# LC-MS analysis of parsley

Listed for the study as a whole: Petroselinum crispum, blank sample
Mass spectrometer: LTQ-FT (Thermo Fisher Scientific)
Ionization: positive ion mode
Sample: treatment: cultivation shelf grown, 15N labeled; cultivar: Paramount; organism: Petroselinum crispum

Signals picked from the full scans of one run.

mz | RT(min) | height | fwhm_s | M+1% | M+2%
1201.291 | 56.40 | 6.8e4 | 21 | - | -
614.303 | 56.40 | 6.6e4 | 11 | - | -
607.130 | 56.40 | 6.3e4 | 16 | - | -
460.747 | 56.40 | 6.2e4 | 20 | - | -
517.345 | 56.40 | 6.1e4 | 47 | - | -
368.599 | 56.40 | 5.5e4 | 25 | - | -
425.305 | 56.40 | 5.5e4 | 7 | - | -
750.988 | 56.40 | 5.5e4 | 49 | - | -
1117.345 | 56.40 | 4.8e4 | 29 | 56 | -
1118.867 | 56.40 | 4.3e4 | 51 | - | -
562.512 | 56.40 | 4.3e4 | 49 | - | -
516.231 | 56.40 | 4.2e4 | 49 | - | -
609.532 | 56.40 | 3.8e4 | 45 | - | -
1127.638 | 56.43 | 1.2e5 | 36 | - | -
612.646 | 56.43 | 1.0e5 | 51 | - | -
643.151 | 56.43 | 8.8e4 | 33 | 34 | -
520.716 | 56.43 | 8.3e4 | 51 | - | -
935.225 | 56.43 | 7.0e4 | 27 | 69 | -
518.838 | 56.43 | 6.9e4 | 51 | - | -
1118.172 | 56.43 | 5.9e4 | 33 | 46 | -
807.166 | 56.43 | 5.3e4 | 31 | 49 | -
519.963 | 56.43 | 4.6e4 | 47 | - | -
830.215 | 56.43 | 4.5e4 | 38 | - | -
1162.342 | 56.43 | 3.7e4 | 25 | - | -
745.539 | 56.43 | 3.6e4 | 42 | - | -
450.788 | 56.43 | 3.6e4 | 38 | - | -
563.541 | 56.43 | 3.5e4 | 31 | - | -
502.631 | 56.46 | 1.1e5 | 25 | - | -
1122.359 | 56.46 | 1.1e5 | 38 | - | -
789.836 | 56.46 | 1.1e5 | 14 | - | -
625.140 | 56.46 | 1.0e5 | 27 | 30 | -
576.156 | 56.46 | 1.0e5 | 38 | - | -
675.751 | 56.46 | 1.0e5 | 53 | - | -
519.212 | 56.46 | 9.4e4 | 51 | 58 | -
1125.873 | 56.46 | 8.7e4 | 40 | - | -
921.471 | 56.46 | 7.3e4 | 22 | - | -
394.922 | 56.46 | 7.0e4 | 25 | - | -
1155.240 | 56.46 | 6.9e4 | 34 | - | -
1396.853 | 56.46 | 6.9e4 | 27 | 134 | -
559.117 | 56.46 | 6.8e4 | 34 | - | -
552.875 | 56.46 | 6.3e4 | 23 | - | -
460.741 | 56.46 | 6.1e4 | 16 | - | -
425.300 | 56.46 | 5.9e4 | 27 | - | -
751.773 | 56.46 | 5.6e4 | 44 | - | -
368.595 | 56.46 | 5.6e4 | 25 | - | -
610.566 | 56.46 | 5.4e4 | 49 | - | -
518.339 | 56.46 | 5.0e4 | 49 | - | -
614.296 | 56.46 | 4.5e4 | 27 | - | -
518.962 | 56.46 | 4.4e4 | 49 | - | -
518.713 | 56.46 | 4.4e4 | 44 | - | -
1146.245 | 56.46 | 4.0e4 | 16 | - | -
789.816 | 56.46 | 3.8e4 | 23 | 216 | -
552.868 | 56.46 | 3.7e4 | 13 | - | -
673.221 | 56.49 | 1.3e5 | 51 | - | -
747.088 | 56.49 | 1.2e5 | 49 | - | -
677.023 | 56.49 | 8.9e4 | 53 | - | -
614.312 | 56.49 | 8.6e4 | 27 | - | -
847.069 | 56.49 | 8.5e4 | 45 | - | -
841.125 | 56.49 | 8.5e4 | 51 | - | -
586.104 | 56.49 | 8.3e4 | 27 | - | -
481.779 | 56.49 | 6.8e4 | 51 | - | -
516.973 | 56.49 | 6.8e4 | 49 | - | -
560.758 | 56.49 | 6.3e4 | 51 | - | -
966.122 | 56.49 | 6.2e4 | 51 | - | -
425.307 | 56.49 | 5.7e4 | 16 | - | -
845.078 | 56.49 | 5.4e4 | 53 | - | -
479.851 | 56.49 | 4.7e4 | 14 | - | -
963.533 | 56.49 | 4.1e4 | 47 | - | -
611.952 | 56.49 | 3.4e4 | 47 | - | -
971.247 | 56.52 | 1.0e5 | 31 | 55 | -
1121.297 | 56.52 | 9.6e4 | 33 | - | -
397.105 | 56.52 | 9.2e4 | 13 | - | -
394.928 | 56.52 | 7.7e4 | 14 | - | -
613.692 | 56.52 | 7.2e4 | 44 | - | -
1343.879 | 56.52 | 7.1e4 | 14 | - | -
520.339 | 56.52 | 6.8e4 | 49 | - | -
839.163 | 56.52 | 6.3e4 | 47 | - | -
519.587 | 56.52 | 6.3e4 | 45 | - | -
578.170 | 56.52 | 5.2e4 | 27 | - | -
147.044 | 56.52 | 4.6e4 | 44 | - | -
789.847 | 56.55 | 1.1e5 | 13 | - | -
1382.172 | 56.55 | 9.3e4 | 22 | - | -
1348.917 | 56.55 | 6.4e4 | 13 | - | -
1183.205 | 56.55 | 5.2e4 | 21 | - | -
1396.352 | 56.55 | 5.1e4 | 20 | - | -
789.132 | 56.55 | 4.7e4 | 29 | - | -
562.153 | 56.55 | 3.7e4 | 16 | - | -
1415.828 | 56.55 | 3.5e4 | 20 | - | -
559.885 | 56.55 | 3.4e4 | 49 | - | -
1139.245 | 56.55 | 3.4e4 | 13 | - | -
578.179 | 56.58 | 8.0e4 | 32 | - | -
577.163 | 56.58 | 6.5e4 | 34 | - | -
586.606 | 56.58 | 5.4e4 | 20 | - | -
1144.245 | 56.61 | 9.1e4 | 27 | 117 | -
1136.761 | 56.61 | 4.8e4 | 13 | - | -
1156.243 | 56.61 | 4.6e4 | 31 | - | -
502.640 | 56.61 | 4.0e4 | 7 | - | -
578.620 | 56.61 | 4.0e4 | 16 | 35 | -
1170.193 | 56.61 | 4.0e4 | 20 | - | -
552.908 | 56.64 | 8.8e4 | 23 | - | -
